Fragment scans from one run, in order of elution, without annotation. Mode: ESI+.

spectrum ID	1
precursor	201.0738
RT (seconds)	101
           m/e  rel. int. (%)
      111.9843              8
      113.0993              8
      120.9581              9
      132.0012              7
      141.9608              9
      146.9579             12
      160.0030              8
      160.9834              6
      169.9472              6
      177.9775              5
      183.1144              9
      187.1046              6
      193.1032              7
      201.0737            100

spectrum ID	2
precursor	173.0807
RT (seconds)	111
           m/e  rel. int. (%)
       84.9595             20
      105.0663              6
      130.9855              5
      132.0050             14
      143.9923              8
      146.9957              7
      148.9805              6
      150.0169             13
      155.1010              9
      173.0786            100

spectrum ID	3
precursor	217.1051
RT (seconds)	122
           m/e  rel. int. (%)
      109.0996              6
      125.0245              7
      159.1172              6
      181.0834              8
      193.0000              6
      213.9891              5
      217.1048            100

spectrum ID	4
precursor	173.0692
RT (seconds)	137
           m/e  rel. int. (%)
       84.9643             66
       97.9893             55
      108.0163             59
      113.0910             68
      128.1053             61
      132.0036             57
      132.0502             39
      133.1030             68
      139.0785             59
      150.0209            100
      156.1108             50
      160.0730             86
      168.0105             70
      169.0559             55

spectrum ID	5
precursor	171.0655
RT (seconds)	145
           m/e  rel. int. (%)
       98.1057              7
       99.0781              6
      126.0644              7
      126.0992             11
      130.0086              7
      131.9985              7
      148.0628              8
      150.0580              8
      151.9505              6
      152.0226              7
      153.1298             10
      162.0081             11
      171.0643            100

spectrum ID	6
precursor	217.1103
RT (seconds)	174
           m/e  rel. int. (%)
       97.0454             35
      113.9856            100
      135.9450             63
      173.0327             63
      181.0936             47
      182.1104             49
      183.0999             43
      185.0702             47
      191.1046             51
      193.0018             61

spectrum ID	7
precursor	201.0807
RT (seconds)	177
           m/e  rel. int. (%)
      113.9853             74
      128.9504             57
      129.0678             51
      141.0873             57
      148.9820             66
      155.0626             66
      159.9384             63
      159.9630             63
      162.0093             94
      162.9773            100
      169.0540             51
      169.9483             49
      177.9783             49
      178.9935             74
      195.0035             83
      196.9939             60

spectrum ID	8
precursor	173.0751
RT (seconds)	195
           m/e  rel. int. (%)
      100.9895              6
      130.0441              7
      132.0052             15
      150.0144             15
      157.0900              5
      162.9753              4
      173.0785            100

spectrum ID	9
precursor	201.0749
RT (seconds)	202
           m/e  rel. int. (%)
       97.1010              6
      113.0977             12
      116.0030              7
      127.1099              5
      134.0144              6
      169.1402              7
      176.9469              5
      176.9849              6
      177.0132              5
      178.0618             10
      184.1007              6
      191.0167              6
      201.0746            100

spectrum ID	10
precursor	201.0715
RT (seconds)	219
           m/e  rel. int. (%)
      123.1117              8
      135.9452             12
      141.0419              8
      143.9982             11
      172.0988              8
      176.9633              7
      179.0065              5
      197.9895              7
      199.0929              8
      201.0728            100

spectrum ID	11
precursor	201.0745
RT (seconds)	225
           m/e  rel. int. (%)
      131.9993              5
      143.9933              8
      150.0035             15
      155.0723              7
      159.9718              6
      160.9918             10
      162.0065              7
      176.9787              6
      177.0553              6
      177.9799              7
      184.0946             10
      195.0051              8
      201.0744            100

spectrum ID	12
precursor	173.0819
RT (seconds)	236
           m/e  rel. int. (%)
      113.9863             10
      131.9235              8
      131.9969              8
      146.9933              8
      148.0224             10
      150.0081             12
      154.0763              9
      155.0664             11
      156.0644              8
      159.0545              6
      161.0398              5
      170.0461              9
      173.0791            100

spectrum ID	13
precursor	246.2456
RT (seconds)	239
           m/e  rel. int. (%)
       84.9595              7
       99.0484              5
      101.0354              6
      109.1029              6
      115.0743              6
      143.0145              6
      163.0699              6
      167.0726              5
      186.0929              5
      207.0221              7
      221.9592              6
      228.2293             13
      246.2431            100

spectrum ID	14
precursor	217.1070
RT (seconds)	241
           m/e  rel. int. (%)
       76.9692              9
      128.9835             12
      140.9850              9
      150.0027              9
      165.0098              8
      169.0853              6
      176.9573              7
      177.0107              6
      200.1320             10
      217.1052            100

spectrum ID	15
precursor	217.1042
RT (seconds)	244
           m/e  rel. int. (%)
      129.0829              9
      131.9979              5
      150.0085             11
      176.0161             10
      183.0981             13
      183.1390              7
      186.9417              8
      191.0271              7
      199.0368              6
      201.1005              8
      217.1056            100

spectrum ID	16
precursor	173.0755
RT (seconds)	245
           m/e  rel. int. (%)
       84.9567              7
      125.9658              8
      127.0326              5
      132.0029              6
      141.0202              8
      146.9597             11
      149.9873              6
      150.0146             15
      152.0169             11
      168.0095              5
      173.0779            100

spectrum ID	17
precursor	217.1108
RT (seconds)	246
           m/e  rel. int. (%)
       87.0411             44
      135.1163             48
      138.0552             54
      147.9508             35
      148.0631             85
      157.0466             62
      164.0299             62
      173.0258            100
      176.9520             35
      177.0090             46
      183.0975             38
      210.8993             35

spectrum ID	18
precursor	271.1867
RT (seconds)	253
           m/e  rel. int. (%)
      107.9673              3
      108.0396              2
      109.1081              4
      224.0425              3
      237.1341              4
      239.1458              2
      247.8839              3
      271.1873            100

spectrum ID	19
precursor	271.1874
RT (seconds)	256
           m/e  rel. int. (%)
      107.9625              5
      123.0802              8
      185.0497              6
      195.1362              7
      196.0956              7
      207.2103             10
      231.0301              7
      235.0863              9
      245.1400              7
      248.0937              5
      271.1870            100

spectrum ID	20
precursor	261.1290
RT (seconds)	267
           m/e  rel. int. (%)
      107.0832              3
      121.0991              3
      124.0373              3
      158.0697              5
      171.0083              3
      176.0116              4
      179.9944              3
      189.0475              3
      197.0091              6
      197.0703              3
      209.0679              5
      214.8636              4
      220.0000              3
      220.9202              4
      253.9761              4
      259.1138              6
      259.1672              6
      261.1322            100

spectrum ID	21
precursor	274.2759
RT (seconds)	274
           m/e  rel. int. (%)
      168.9113              7
      192.0249              8
      239.1293             10
      240.1500              7
      247.0864              5
      251.9789              7
      254.9901              8
      255.0334              6
      256.2685             12
      257.0392              5
      268.9497              5
      272.2612              5
      274.2751            100

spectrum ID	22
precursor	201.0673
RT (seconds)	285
           m/e  rel. int. (%)
      119.0885             64
      143.0111             56
      143.1067             78
      143.9958             97
      146.0685            100
      150.0068             64
      159.9667             53
      160.9861             61
      161.0479             44
      162.0084             83
      177.0263             72
      197.0122             61

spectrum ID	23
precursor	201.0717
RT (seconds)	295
           m/e  rel. int. (%)
       81.0723              8
      101.9487             20
      141.9563              8
      155.9652              7
      172.0679              6
      173.0212             13
      177.9484             11
      190.0623              7
      194.9854              6
      197.0063             12
      201.0730            100

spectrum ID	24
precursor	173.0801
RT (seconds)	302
           m/e  rel. int. (%)
       87.0880              9
      112.9947              9
      113.0933              8
      113.9851             24
      132.0048              6
      150.0123             27
      154.9594              9
      158.0087              8
      161.0167              8
      162.9864              5
      173.0779            100

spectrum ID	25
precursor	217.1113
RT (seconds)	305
           m/e  rel. int. (%)
       84.9591             60
      174.9745            100

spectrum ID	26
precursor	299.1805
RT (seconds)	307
           m/e  rel. int. (%)
      141.0237              7
      166.0487              6
      191.1100              7
      232.0323              5
      237.1334              6
      256.0823             14
      258.9359              6
      273.0446              8
      276.9529              5
      280.2301             10
      283.1804              6
      293.0183              5
      297.1610              8
      299.1830            100

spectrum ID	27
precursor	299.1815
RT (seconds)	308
           m/e  rel. int. (%)
      165.1674              8
      175.1011              7
      192.9716              9
      221.0271              9
      231.0246              8
      244.9657              8
      265.2502             11
      276.8722              9
      276.9299             10
      279.2271              7
      290.1359              7
      297.1220              5
      297.2240              6
      297.2808              6
      299.1846            100

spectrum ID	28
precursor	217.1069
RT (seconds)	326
           m/e  rel. int. (%)
       97.0659              7
      162.0065             11
      209.0449              4
      217.1035            100

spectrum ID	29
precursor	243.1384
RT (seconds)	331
           m/e  rel. int. (%)
      146.1053              5
      152.9889              4
      173.0185              9
      178.9948              4
      180.0129              5
      191.0248              5
      195.0981              3
      197.0071              4
      212.0369              8
      217.1342              4
      243.1362            100

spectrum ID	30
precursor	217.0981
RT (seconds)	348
           m/e  rel. int. (%)
       82.9451             48
      181.1244             55
      183.0220             68
      192.9942            100
      195.0258             95
      196.9977             60
      201.0728             57
      215.0879             48

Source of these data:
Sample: a blank or control run
